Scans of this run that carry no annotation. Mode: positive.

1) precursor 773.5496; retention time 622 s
strong (>30%): 393.2608 403.2811
medium (5-30%): 394.2654 401.2653 404.2831 402.2694
weak (<5%): 333.2413 395.2685 405.2907 334.2467

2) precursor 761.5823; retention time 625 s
strong (>30%): 379.2818 405.2964
medium (5-30%): 380.2847 406.3030 184.0738 403.2812 393.2596 402.2636 401.2673
weak (<5%): 376.2487

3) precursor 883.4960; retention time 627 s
strong (>30%): 883.5016
medium (5-30%): 627.2668
weak (<5%): 721.4498 659.3641 628.2520 504.3258 472.3481 347.0870 111.0846 237.1164

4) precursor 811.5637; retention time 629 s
strong (>30%): 433.2912
medium (5-30%): 434.2947 401.2649 402.2719
weak (<5%): 435.2985 373.2378 373.1836 184.0747 403.2739

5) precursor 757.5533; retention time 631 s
strong (>30%): 401.2654
medium (5-30%): 402.2691 379.2813 380.2844
weak (<5%): 403.2724 341.2434

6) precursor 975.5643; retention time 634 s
strong (>30%): 975.5651
medium (5-30%): 681.3561
weak (<5%): 697.3292 337.2021 307.0960 379.2903 349.2404 282.1068 698.3531 184.0698

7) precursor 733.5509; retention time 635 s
strong (>30%): 379.2802 731.4337 377.2631 401.2654
medium (5-30%): 402.2686 519.2972 184.0715 378.2715 453.2108 380.2838

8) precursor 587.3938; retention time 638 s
strong (>30%): 209.1189 218.1251 375.2214 357.2106
medium (5-30%): 398.2569 417.2301 113.0602 399.2220 398.7609 333.2102

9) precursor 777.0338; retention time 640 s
strong (>30%): 401.2654
medium (5-30%): 402.2688 398.2577 398.7599 209.1195
weak (<5%): 218.1247 125.0206 399.2603

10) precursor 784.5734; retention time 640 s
strong (>30%): 401.2655 402.2691
medium (5-30%): 405.2969 403.2719
weak (<5%): 406.3006 404.2755 125.0206 301.2533

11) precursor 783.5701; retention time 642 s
strong (>30%): 401.2658 402.2696
medium (5-30%): 405.2973 403.2722
weak (<5%): 406.3007 125.0207 209.1202 398.2584 404.2760

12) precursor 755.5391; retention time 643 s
strong (>30%): 401.2659
medium (5-30%): 377.2659 402.2690 378.2667
weak (<5%): 403.2708 379.2737 209.1178 125.0204 405.2978 374.2979

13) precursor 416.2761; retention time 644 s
strong (>30%): 165.0909
medium (5-30%): 164.0830 136.0379 152.0342 205.1209 137.0952 177.0896 204.0665 109.1017 218.0825

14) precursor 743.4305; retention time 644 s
strong (>30%): 743.4345
medium (5-30%): 401.2632 519.2933 465.2069 520.2958 402.2710
weak (<5%): 405.2950 466.2131 365.1465 207.1376

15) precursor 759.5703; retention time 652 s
strong (>30%): 405.2968 377.2657
medium (5-30%): 406.3006 378.2688 379.2805
weak (<5%): 401.2640 184.0729 407.3041 380.2837

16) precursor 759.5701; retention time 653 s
strong (>30%): 405.2968 377.2654
medium (5-30%): 406.3004 378.2683 379.2800
weak (<5%): 401.2658 407.3038 380.2835 402.2690 184.0724

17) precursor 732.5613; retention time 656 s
strong (>30%): 379.2809 377.2660
medium (5-30%): 380.2849 378.2693 376.2729
weak (<5%): 376.7740 244.1509 339.2194

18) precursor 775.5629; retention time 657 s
strong (>30%): 419.2760 379.2815
medium (5-30%): 420.2784 380.2860 416.3127 377.2662
weak (<5%): 401.2660 421.2845 359.2556 417.3138

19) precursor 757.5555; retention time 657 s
strong (>30%): 401.2659
medium (5-30%): 402.2691 405.2969 379.2817 403.2768
weak (<5%): 377.2648 184.0725 125.0211 380.2848 419.2769

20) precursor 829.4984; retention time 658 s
strong (>30%): 829.5032
medium (5-30%): 471.3474 519.2845 551.2816 471.3763 472.3773 184.0746 472.3471 473.3527
weak (<5%): 133.1008

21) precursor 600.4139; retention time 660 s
strong (>30%): 337.2039 319.1931
medium (5-30%): 338.2094 145.1027 233.1487 157.1000 598.5214 221.1534 209.1302 171.1178

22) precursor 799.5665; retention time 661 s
strong (>30%): 419.2767 403.2821
medium (5-30%): 420.2797 404.2863
weak (<5%): 421.2844 359.2544 405.2898

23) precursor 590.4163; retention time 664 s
strong (>30%): 359.2230 377.2359 210.1264 401.2381
medium (5-30%): 360.2257 189.1210 335.2181 400.2654 419.2380 378.2381

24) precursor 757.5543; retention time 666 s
strong (>30%): 403.2814 377.2658
medium (5-30%): 404.2843 378.2695
weak (<5%): 405.2892 184.0744 343.2599 379.2723 357.2793

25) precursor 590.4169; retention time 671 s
strong (>30%): 210.1273 359.2245 377.2353
medium (5-30%): 401.2373 400.2739 321.2780 400.7768 419.2471 219.1320 360.2277

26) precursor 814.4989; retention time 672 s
strong (>30%): 375.1973 374.1906 332.1805 417.2083
medium (5-30%): 435.2181 376.2003 364.1685 333.1822 436.2231 418.2102

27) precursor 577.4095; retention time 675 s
strong (>30%): 277.2535 113.0621 295.2645 278.2591
medium (5-30%): 210.1272 359.2228 296.2648 197.0475 351.2205 189.0218

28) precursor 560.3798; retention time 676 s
strong (>30%): 277.2518
medium (5-30%): 278.2574 295.2599 197.0494 113.0586 209.0827 183.0322 199.0413 173.0103 95.0494

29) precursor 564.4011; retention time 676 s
strong (>30%): 277.2515
medium (5-30%): 278.2541 295.2604 206.1251 351.2231 185.0283 197.0480 211.0778 175.0032 219.0165

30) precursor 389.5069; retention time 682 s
strong (>30%): 136.0388
medium (5-30%): 108.0438 374.2671 154.0482 110.0591 348.2892
weak (<5%): 138.0547 239.2382 248.1241 206.0788

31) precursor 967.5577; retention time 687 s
strong (>30%): 967.5579
medium (5-30%): 711.3289 659.3560
weak (<5%): 86.0337 399.2467 283.0249 145.0983 369.2358 229.1952 289.0699

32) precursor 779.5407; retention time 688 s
strong (>30%): 399.2498 403.2804
medium (5-30%): 400.2519 184.0720 404.2874 491.2570 219.1735 307.2277 779.5487
weak (<5%): 581.4290

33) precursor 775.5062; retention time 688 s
strong (>30%): 399.2513
medium (5-30%): 400.2545 403.2806 335.2591 381.3027 184.0708 135.0832 415.2516
weak (<5%): 299.2482 395.3160

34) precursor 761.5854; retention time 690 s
strong (>30%): 403.2814
medium (5-30%): 381.2968 404.2856 400.2533 399.2504 307.2260 382.3007
weak (<5%): 219.1736 184.0722 401.2568

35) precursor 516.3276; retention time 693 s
strong (>30%): 178.0495 160.0390 238.0718
medium (5-30%): 134.0594 196.0587 239.0735 179.0535 132.0426 197.0776
weak (<5%): 109.1007

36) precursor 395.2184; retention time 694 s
strong (>30%): 174.9892 189.0051 173.0097 185.0105 184.9861 148.9624 191.0000 142.9996 176.9854 170.9952

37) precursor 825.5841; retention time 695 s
strong (>30%): 445.2920 403.2803
medium (5-30%): 404.2853 446.2949 385.2711 125.0195 386.2707
weak (<5%): 405.2849 447.2935 519.2889

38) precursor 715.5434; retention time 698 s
strong (>30%): 335.2546 403.2806
medium (5-30%): 336.2584 404.2849
weak (<5%): 177.0553 405.2863 337.2612 125.0216 145.0290

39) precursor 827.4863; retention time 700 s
strong (>30%): 827.4917
medium (5-30%): 519.2958 549.2670
weak (<5%): 184.0733 407.3055 332.1929 520.2947 665.4277 418.2939 331.1890

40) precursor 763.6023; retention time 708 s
strong (>30%): 379.2809 407.3118
medium (5-30%): 380.2850 408.3159 184.0727
weak (<5%): 409.3211 381.2856 335.2526 404.2851 201.1643

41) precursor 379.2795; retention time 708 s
strong (>30%): 379.2784 189.0047
medium (5-30%): 185.0085 157.0189 174.9910 203.0252 130.9990 140.9822 177.0047 181.0511

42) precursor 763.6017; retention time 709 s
strong (>30%): 379.2811 407.3127
medium (5-30%): 380.2848 408.3174
weak (<5%): 381.2895 184.0730 409.3204

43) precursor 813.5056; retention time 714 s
strong (>30%): 813.5087
medium (5-30%): 393.3326 184.0728 519.2919 535.2895 441.3326 536.2858
weak (<5%): 394.3437 337.2794 520.2946

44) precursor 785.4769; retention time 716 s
strong (>30%): 785.4800
medium (5-30%): 491.2611 184.0731 535.2892
weak (<5%): 492.2614 783.4731 536.2868 317.2092 365.3020 185.0764

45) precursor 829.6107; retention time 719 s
strong (>30%): 447.3074 405.2972 448.3120
medium (5-30%): 406.3006 403.2805 387.2836
weak (<5%): 449.3130 184.0757 551.2834 404.2812

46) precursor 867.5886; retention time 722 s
strong (>30%): 447.3066
medium (5-30%): 443.2770 485.3587 448.3091 486.3610
weak (<5%): 444.2791 387.2793 383.2545 445.2867 449.3140

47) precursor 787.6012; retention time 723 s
strong (>30%): 405.2966 785.4793
medium (5-30%): 406.2990 184.0738 407.3113 507.2548 250.1764 491.2585
weak (<5%): 403.2835 447.3056

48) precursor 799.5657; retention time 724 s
strong (>30%): 447.3066
medium (5-30%): 448.3114 375.2489
weak (<5%): 449.3199 405.2973 376.2514 419.2779 387.2889 417.3048 447.1841

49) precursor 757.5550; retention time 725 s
strong (>30%): 375.2508 405.2970 184.0734
medium (5-30%): 406.2982 376.2568 185.0852 335.2204
weak (<5%): 377.2993 407.2933 125.0202

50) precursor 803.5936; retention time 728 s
strong (>30%): 405.2972 421.2917
medium (5-30%): 422.2949 406.2982 419.2756 184.0736
weak (<5%): 420.2816 423.2982 407.3057 361.2743

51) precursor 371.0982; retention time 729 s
strong (>30%): 285.0090 268.9776 266.9994
medium (5-30%): 299.0607 287.0050 283.0273 281.0532 286.0103 151.0256 270.9752

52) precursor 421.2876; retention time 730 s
strong (>30%): 137.0589 177.0910 191.1047
medium (5-30%): 421.2874 163.0733 138.0631 178.0962 361.2731 149.0946 419.2712

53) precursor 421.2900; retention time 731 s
strong (>30%): 137.0593 177.0909 191.1071
medium (5-30%): 163.0750 421.2918 178.0918 138.0633 109.0665 192.1081
weak (<5%): 149.0956

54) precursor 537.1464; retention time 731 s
strong (>30%): 285.0094 355.0704 223.0638 225.0445 299.0615 357.0678 266.9966 286.0099
medium (5-30%): 356.0686 224.0641

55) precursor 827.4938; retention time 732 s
strong (>30%): 827.4871
medium (5-30%): 519.2939 809.4787 810.4946 447.3102 184.0670 237.1089 405.2926 520.2874 520.3268

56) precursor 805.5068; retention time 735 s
strong (>30%): 184.0731
medium (5-30%): 335.2545 407.3161 253.1448 291.1959 437.1913 273.1813 625.4477 197.1124 365.2271

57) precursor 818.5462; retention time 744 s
strong (>30%): 299.2585 658.4803
medium (5-30%): 262.2527 422.3256 404.3189 184.0706 280.2599 360.2321 659.4836 300.2593

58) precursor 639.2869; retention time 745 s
strong (>30%): 565.2476 639.2824
medium (5-30%): 566.2415 637.4958 503.2491 580.2684 465.2227 466.2340 521.2483 481.2510

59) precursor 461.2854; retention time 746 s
strong (>30%): 165.0912
medium (5-30%): 164.0825 461.2878 166.0942 401.2715 414.3524 203.1013 109.0994
weak (<5%): 167.0951 205.1187

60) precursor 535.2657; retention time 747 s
strong (>30%): 535.2706
medium (5-30%): 507.2733 435.2515 508.2606 506.2400 299.0691
weak (<5%): 507.2221 463.2872 448.2217 509.2906

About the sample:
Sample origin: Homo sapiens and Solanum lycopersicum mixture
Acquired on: maXis
Run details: material: mixture of human serum (NIST SRM 1950), human fecal extracts and tomato seedling extract; extract: 70/30 methanol/water, SPE Oasis HLB; serum percent: 0
Dataset: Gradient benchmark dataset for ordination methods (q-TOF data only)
